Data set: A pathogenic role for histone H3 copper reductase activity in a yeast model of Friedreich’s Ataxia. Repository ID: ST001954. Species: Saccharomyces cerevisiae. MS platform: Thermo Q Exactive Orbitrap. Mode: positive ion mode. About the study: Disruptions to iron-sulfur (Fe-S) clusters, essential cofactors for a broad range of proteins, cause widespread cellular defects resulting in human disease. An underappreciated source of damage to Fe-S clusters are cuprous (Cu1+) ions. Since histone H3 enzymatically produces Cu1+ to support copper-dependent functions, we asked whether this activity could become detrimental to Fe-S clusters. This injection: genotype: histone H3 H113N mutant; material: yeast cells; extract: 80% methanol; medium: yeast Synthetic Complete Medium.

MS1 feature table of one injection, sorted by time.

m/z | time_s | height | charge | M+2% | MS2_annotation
361.1458 | 316 | 1.8e6 | 1 | 10 |
205.0972 | 319 | 9.7e7 | 1 | 1 | C11H13N2O2+
188.0707 | 319 | 2.6e7 | 1 | - |
150.0790 | 319 | 3.0e6 | - | - |
512.1736 | 319 | 2.3e6 | 1 | - |
150.0634 | 319 | 2.3e6 | - | - |
150.0401 | 319 | 2.1e6 | - | - |
332.3230 | 319 | 1.9e6 | 3 | - |
150.1063 | 319 | 1.5e6 | - | - |
409.1869 | 322 | 3.3e6 | 1 | 3 |
241.6579 | 322 | 2.8e6 | 2 | - |
275.1236 | 322 | 2.3e6 | 1 | - |
190.1074 | 322 | 1.7e6 | 1 | - |
282.1196 | 325 | 7.0e6 | - | - |
244.0930 | 327 | 2.3e7 | 1 | 1 |
112.0510 | 327 | 7.1e6 | 1 | 8 |
134.0813 | 331 | 1.4e7 | 1 | - |
487.1784 | 331 | 1.1e7 | 1 | 4 |
310.1759 | 331 | 7.8e6 | 1 | 2 | C15H24N3O4+
385.1691 | 331 | 5.0e6 | 1 | 4 |
213.1234 | 331 | 2.1e6 | - | - |
367.1434 | 331 | 2.0e6 | 1 | - |
198.0875 | 333 | 3.5e7 | 1 | - | N-Acetylhistidine, C8H11N3O3 [M+H]+
159.0765 | 336 | 3.0e6 | 1 | - |
72.0815 | 339 | 5.5e6 | 1 | - |
102.1282 | 339 | 4.5e6 | 1 | - |
217.1547 | 339 | 2.4e6 | 1 | - |
189.0871 | 342 | 2.7e7 | 1 | 1 | Aceglutamide, C7H12N2O4 [M+H]+
152.0568 | 342 | 6.1e6 | - | - | C5H6N5O+
130.0864 | 342 | 4.9e6 | 1 | - | C6H12NO2+
306.1658 | 342 | 4.2e6 | 1 | - |
194.0847 | 342 | 2.2e6 | 1 | 5 |
172.0605 | 342 | 1.7e6 | 1 | - |
118.0865 | 345 | 2.2e8 | 1 | - |
116.0708 | 345 | 4.8e7 | - | - |
175.1079 | 345 | 2.5e7 | 1 | 1 | C7H15N2O3+
72.0815 | 345 | 7.9e6 | 1 | - |
158.0812 | 345 | 2.5e6 | 1 | - |
337.1690 | 345 | 1.9e6 | 1 | - |
288.2028 | 348 | 7.8e6 | 1 | - |
257.1859 | 348 | 5.8e6 | 1 | - |
118.0724 | 348 | 1.7e6 | - | - |
118.1211 | 348 | 1.5e6 | - | - |
117.0742 | 350 | 3.1e7 | - | - |
116.0652 | 350 | 4.1e6 | - | - |
116.1037 | 350 | 3.6e6 | - | - |
118.0742 | 350 | 2.2e6 | - | - |
116.0374 | 353 | 4.9e6 | - | - |
116.0669 | 356 | 1.2e7 | - | - |
116.0659 | 356 | 7.0e6 | - | - |
117.0680 | 356 | 4.0e6 | - | - |
116.0531 | 356 | 2.4e6 | 1 | - |
116.0615 | 356 | 2.0e6 | - | - |
116.1062 | 356 | 1.5e6 | - | - |
304.1501 | 359 | 1.5e7 | 1 | 1 | C12H22N3O6+
116.0571 | 359 | 9.0e6 | 1 | - |
260.1967 | 359 | 8.7e6 | 1 | - |
116.0881 | 359 | 4.9e6 | 1 | 46 |
72.0815 | 359 | 2.4e6 | - | - |
448.3127 | 359 | 2.1e6 | 1 | - |
116.0709 | 362 | 1.1e9 | 1 | - |
117.0741 | 362 | 6.3e7 | 1 | 1 |
231.1339 | 362 | 1.2e7 | 1 | - | C10H19N2O4+
70.0659 | 362 | 5.5e6 | 1 | - |
401.1640 | 362 | 3.1e6 | 1 | - |
211.1052 | 362 | 3.0e6 | - | - |
293.1065 | 365 | 3.0e7 | 1 | 4 |
116.0583 | 365 | 8.8e6 | - | - |
116.1038 | 365 | 8.7e6 | 1 | - |
116.0375 | 365 | 6.8e6 | 1 | - |
122.0714 | 365 | 3.1e6 | - | - |
227.1138 | 365 | 3.0e6 | 1 | - | C9H15N4O3+
284.0988 | 365 | 2.3e6 | 1 | - |
304.1864 | 365 | 1.9e6 | 1 | - |
399.2211 | 365 | 1.6e6 | 1 | - |
116.0736 | 368 | 1.1e7 | 1 | 44 |
116.0850 | 368 | 9.6e6 | 1 | - |
307.1221 | 368 | 7.2e6 | 1 | 4 | C14H19N4O2S+
116.0757 | 368 | 6.5e6 | 1 | 75 |
244.0943 | 368 | 5.0e6 | - | - |
189.1142 | 368 | 3.1e6 | - | - |
189.0926 | 368 | 3.0e6 | - | - |
116.0779 | 368 | 2.9e6 | - | - |
116.0804 | 368 | 1.7e6 | - | - |
189.1314 | 368 | 1.7e6 | - | - |
189.1233 | 370 | 7.3e8 | 1 | - |
377.2392 | 370 | 6.0e7 | 1 | 2 |
126.0915 | 370 | 4.5e6 | - | - |
190.1207 | 370 | 4.0e6 | - | - |
176.1526 | 370 | 3.6e6 | - | - |
143.1179 | 370 | 2.1e6 | - | - |
184.0718 | 370 | 2.1e6 | - | - |
176.0917 | 373 | 1.2e9 | 1 | 1 |
364.2075 | 373 | 1.3e7 | 1 | - |
157.0608 | 373 | 1.1e7 | 1 | - |
158.0812 | 373 | 9.2e6 | 1 | - |
130.0863 | 373 | 7.1e6 | - | - | C6H12NO2+
112.0760 | 373 | 6.7e6 | - | - |
218.1022 | 373 | 6.2e6 | - | - |
170.0926 | 373 | 4.7e6 | - | - |
